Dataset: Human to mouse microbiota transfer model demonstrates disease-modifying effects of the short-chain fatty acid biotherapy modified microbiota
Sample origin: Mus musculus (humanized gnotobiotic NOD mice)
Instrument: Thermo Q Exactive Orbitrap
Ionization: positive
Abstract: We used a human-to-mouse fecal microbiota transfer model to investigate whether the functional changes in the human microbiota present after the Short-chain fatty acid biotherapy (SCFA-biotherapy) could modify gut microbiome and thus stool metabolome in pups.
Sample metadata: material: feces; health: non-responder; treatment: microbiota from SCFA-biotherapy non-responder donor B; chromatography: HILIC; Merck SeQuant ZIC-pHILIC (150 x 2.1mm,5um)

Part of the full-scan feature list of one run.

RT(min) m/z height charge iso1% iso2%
19.12 279.1556 1.9e6 - - -
19.17 311.1969 1.5e6 - - -
19.17 377.1736 1.1e6 - - -
19.18 270.1815 1.3e6 - - -
19.21 97.9914 2.7e6 - - -
19.21 157.1339 1.5e6 - - -
19.21 383.1238 1.1e6 - - -
19.23 345.2023 1.5e6 - - -
19.25 206.6542 1.8e6 - - -
19.26 346.1765 3.8e6 - - -
19.26 228.1704 2.7e6 - - -
19.26 334.1769 1.5e6 - - -
19.32 296.1346 1.4e6 - - -
19.40 194.1031 2.4e6 - - -
19.40 250.1654 1.6e6 - - -
19.40 253.1747 1.0e6 - - -
19.40 234.1340 1.0e6 - - -
19.42 205.1553 2.9e6 - - -
19.43 388.2079 1.7e6 - - -
19.45 270.6428 1.2e6 - - -
19.48 319.1621 4.4e6 1 20 -
19.54 233.1611 1.4e6 - - -
19.56 167.1183 2.1e6 - - -
19.56 161.1288 1.8e6 - - -
19.61 296.1972 1.5e6 - - -
19.62 208.1185 1.6e6 - - -
19.65 209.1291 3.1e6 1 14 -
19.67 339.1543 1.0e6 - - -
19.68 410.2010 1.3e6 - - -
19.73 398.2037 2.8e6 - - -
19.73 306.1550 1.1e6 - - -
19.73 359.1951 1.1e6 - - -
19.73 360.1892 1.0e6 - - -
19.75 354.1553 1.1e6 - - -
19.75 424.2080 1.0e6 - - -
19.78 409.1971 5.3e6 - - -
19.78 148.0971 3.9e6 - - -
19.78 222.6563 3.0e6 2 26 -
19.78 157.5972 1.9e6 - - -
19.78 345.1817 1.7e6 - - -
19.78 131.1182 1.5e6 - - -
19.78 254.1867 1.5e6 - - -
19.78 475.3260 1.3e6 - - -
19.78 237.1239 1.3e6 - - -
19.78 387.2493 1.0e6 1 31 -
19.78 176.0922 1.0e6 - - -
19.80 267.1708 4.5e6 - - -
19.86 146.1371 5.4e6 - - -
19.86 274.1400 2.1e6 - - -
19.87 327.1682 1.1e6 - - -
19.89 280.1396 2.1e6 - - -
19.92 260.1972 1.5e6 - - -
19.92 326.2078 1.4e6 1 24 -
19.92 152.1276 1.2e6 - - -
19.92 341.7644 1.0e6 - - -
19.94 329.1704 1.2e6 - - -
19.94 289.2319 1.0e6 - - -
19.95 271.1656 2.7e6 - - -
19.95 145.1201 2.0e6 - - -
19.95 338.2077 1.2e6 1 27 -
19.97 308.1976 1.0e6 - - -
19.98 255.1458 1.1e6 - - -
20.00 147.1131 2.5e6 - - -
20.00 260.1505 1.7e6 1 30 -
20.00 290.1506 1.3e6 - - -
20.00 311.1595 1.3e6 - - -
20.02 428.2149 2.2e6 - - -
20.02 393.2254 1.9e6 - - -
20.02 454.2195 1.4e6 1 32 -
20.02 267.1347 1.4e6 - - -
20.02 288.1709 1.0e6 - - -
20.03 341.2629 3.9e6 - - -
20.03 234.0776 2.8e6 - - -
20.03 136.0971 2.0e6 - - -
20.03 231.1708 1.0e6 - - -
20.05 207.1134 1.8e6 - - -
20.06 284.1974 1.0e6 - - -
20.09 353.1548 1.9e6 - - -
20.11 274.2130 2.9e6 1 17 -
20.11 362.2011 2.2e6 1 27 -
20.11 206.1393 1.7e6 - - -
20.13 179.0926 2.8e6 - - -
20.13 370.2335 2.3e6 1 22 -
20.14 394.1725 1.2e6 - - -
20.14 387.1892 1.1e6 - - -
20.14 306.1816 1.1e6 1 27 -
20.16 348.1924 2.4e6 1 28 -
20.17 449.2401 2.4e6 - - -
20.17 246.1347 1.4e6 1 20 -
20.20 303.1675 2.0e6 - - -
20.20 256.1658 2.0e6 - - -
20.20 393.2200 1.9e6 - - -
20.24 374.2040 1.9e6 - - -
20.25 380.1819 5.0e6 1 22 -
20.25 331.1481 3.9e6 - - -
20.27 137.1076 1.6e6 - - -
20.27 215.6555 1.2e6 - - -
20.27 299.1428 1.1e6 1 34 -
20.27 225.1236 1.1e6 - - -
20.28 197.1291 5.4e6 - - -
